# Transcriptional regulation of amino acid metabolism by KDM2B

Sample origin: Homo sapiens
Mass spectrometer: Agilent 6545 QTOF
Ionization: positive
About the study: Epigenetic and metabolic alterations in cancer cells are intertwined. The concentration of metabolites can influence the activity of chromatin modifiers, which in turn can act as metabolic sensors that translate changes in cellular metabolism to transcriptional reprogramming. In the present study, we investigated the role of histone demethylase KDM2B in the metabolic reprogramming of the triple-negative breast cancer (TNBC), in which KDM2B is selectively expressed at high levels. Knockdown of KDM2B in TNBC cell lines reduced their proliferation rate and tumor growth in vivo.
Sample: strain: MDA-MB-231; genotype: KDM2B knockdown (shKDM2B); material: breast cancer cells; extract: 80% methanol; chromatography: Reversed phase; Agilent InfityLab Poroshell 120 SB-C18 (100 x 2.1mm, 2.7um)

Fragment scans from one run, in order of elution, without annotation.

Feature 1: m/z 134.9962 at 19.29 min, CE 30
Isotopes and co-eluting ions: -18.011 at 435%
mz,intensity
84.9604,100
90.9490,4
91.0544,5
91.9409,7
94.8563,4
95.0503,9
102.9708,9
104.9481,9
107.0502,17

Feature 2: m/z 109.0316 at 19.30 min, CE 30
mz,intensity
65.0012,21
67.0552,100
80.0503,44
81.0707,47

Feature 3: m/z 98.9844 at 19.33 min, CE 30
mz,intensity
55.0552,1
70.0657,1
71.0499,1
98.9845,100

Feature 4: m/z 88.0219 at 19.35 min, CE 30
mz,intensity
70.0657,100
72.9988,14

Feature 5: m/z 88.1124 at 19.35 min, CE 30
mz,intensity
56.0502,4
70.0657,100
72.9988,10

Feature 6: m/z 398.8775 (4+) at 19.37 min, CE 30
mz,intensity
140.1433,100
141.1455,11
545.4929,11
545.9886,5
601.5515,20
602.0577,12
615.0578,4
657.6107,8
658.1228,8
671.1227,6
950.8386,10
951.8405,4
1062.9465,18
1063.9772,14
1089.9855,5
1175.0758,11
1176.1080,6
1202.0847,6

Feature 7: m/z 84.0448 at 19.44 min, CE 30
mz,intensity
55.0552,3
56.0503,21
57.0345,1
84.0447,100

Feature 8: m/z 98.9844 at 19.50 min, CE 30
mz,intensity
55.0552,1
56.0506,1
57.9357,1
70.0657,1
71.0499,2
81.0347,1
83.0862,1
98.9846,100

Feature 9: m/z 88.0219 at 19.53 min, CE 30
mz,intensity
56.0503,6
70.0657,100
72.9988,15

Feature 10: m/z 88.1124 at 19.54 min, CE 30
mz,intensity
56.0505,5
70.0662,100
72.9987,14

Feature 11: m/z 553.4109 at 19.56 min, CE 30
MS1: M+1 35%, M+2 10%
mz,intensity
75.8718,11
201.0061,100
202.0102,13
205.0004,21
215.0218,25
219.0152,97
220.9958,12
229.0361,24
232.7697,13
243.0550,38
247.0461,15
261.0616,34
323.1560,13
327.1430,11
338.9407,11
351.1821,10
379.2152,21
517.3857,12

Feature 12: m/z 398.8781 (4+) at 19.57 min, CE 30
mz,intensity
129.0552,5
140.1432,100
141.1471,6
241.0974,4
329.3257,5
545.4929,8
601.5555,20
602.0589,10
602.5496,4
657.6107,14
658.1228,8
671.1227,5
679.5954,4
777.8047,5
950.8386,9
1062.9554,15
1063.9421,9
1176.1080,8

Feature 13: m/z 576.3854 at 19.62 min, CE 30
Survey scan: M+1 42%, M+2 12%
mz,intensity
102.9807,12
164.9300,14
189.0603,10
220.9927,36
239.0021,30
277.0553,11
290.8979,11
389.8851,12
399.1987,59
417.2146,19
455.2632,100
456.2679,13
473.2753,19

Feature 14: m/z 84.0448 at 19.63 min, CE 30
mz,intensity
55.0552,4
56.0503,21
71.9525,1
84.0447,100

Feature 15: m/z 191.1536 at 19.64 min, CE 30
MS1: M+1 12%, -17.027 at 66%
mz,intensity
57.0709,17
59.0502,8
93.0375,11
95.0169,4
105.9350,4
113.9637,4
117.0738,4
127.9565,8
128.9506,11
135.0833,11
145.9668,16
146.9605,3
148.1127,26
149.9611,3
159.9452,4
163.9776,7
177.9566,12
191.1536,100

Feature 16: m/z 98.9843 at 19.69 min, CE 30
mz,intensity
55.0552,1
71.0499,2
81.0707,1
83.0862,2
98.9845,100

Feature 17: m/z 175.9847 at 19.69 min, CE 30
mz,intensity
88.0222,100
114.9571,22
115.9644,14
116.9717,11
117.9801,21
130.0327,94
131.0365,5
132.9672,9
143.9591,4
161.0090,20
161.9693,6

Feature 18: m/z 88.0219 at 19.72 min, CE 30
mz,intensity
70.0657,100
72.9988,12

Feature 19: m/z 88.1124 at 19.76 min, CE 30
mz,intensity
70.0657,100
72.9987,11

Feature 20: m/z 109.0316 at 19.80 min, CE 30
mz,intensity
67.0553,100
80.0503,22
81.0707,43
91.8699,19

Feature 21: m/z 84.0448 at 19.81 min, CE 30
mz,intensity
55.0552,3
56.0503,20
56.9656,1
71.9525,1
84.0455,100

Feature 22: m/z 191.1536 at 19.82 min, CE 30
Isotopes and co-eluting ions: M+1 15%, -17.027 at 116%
mz,intensity
57.0709,29
59.0502,10
75.0271,6
93.0375,24
95.0166,7
105.9349,7
117.0740,8
127.9563,9
128.9508,21
135.0832,16
145.9668,25
146.9624,7
148.1125,20
149.9608,7
159.9452,7
163.9771,10
177.9564,16
191.1535,100

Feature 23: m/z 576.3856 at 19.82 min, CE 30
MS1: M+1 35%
mz,intensity
71.0533,36
156.8036,13
164.9300,19
214.8753,13
220.9927,32
239.0021,20
326.8570,14
399.1977,41
417.2146,28
455.2633,100
456.2679,24
473.2753,13

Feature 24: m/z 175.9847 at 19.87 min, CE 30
mz,intensity
88.0222,100
114.9571,24
115.9644,14
116.9718,11
117.9801,22
130.0326,86
131.0361,5
132.9672,9
143.9591,5
161.0089,21
161.9691,7

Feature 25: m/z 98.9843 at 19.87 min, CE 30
mz,intensity
53.0394,1
55.0552,1
64.9535,1
70.0662,1
71.0499,2
72.0452,1
81.0707,1
83.0862,1
98.9845,100

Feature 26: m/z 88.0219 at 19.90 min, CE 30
mz,intensity
56.0501,4
70.0662,100
72.9988,10

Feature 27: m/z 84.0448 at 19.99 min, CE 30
mz,intensity
55.0552,3
56.0503,18
71.9531,1
84.0455,100

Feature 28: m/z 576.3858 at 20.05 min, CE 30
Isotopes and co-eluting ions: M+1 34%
mz,intensity
121.1340,17
163.1110,21
164.9300,20
220.9927,30
239.0021,50
240.7782,16
298.8990,15
399.2056,75
417.2146,47
420.1560,18
455.2643,100
456.2586,36
473.2753,21

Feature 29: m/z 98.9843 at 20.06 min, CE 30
mz,intensity
55.0552,1
57.9357,1
70.0657,1
71.0499,3
72.0452,1
81.0707,2
83.0862,2
98.9846,100

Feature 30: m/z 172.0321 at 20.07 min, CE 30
mz,intensity
72.0453,14
89.0717,32
116.9668,4
128.9510,9
130.9818,5
144.9968,6
157.0180,11
158.0174,20
159.0130,100
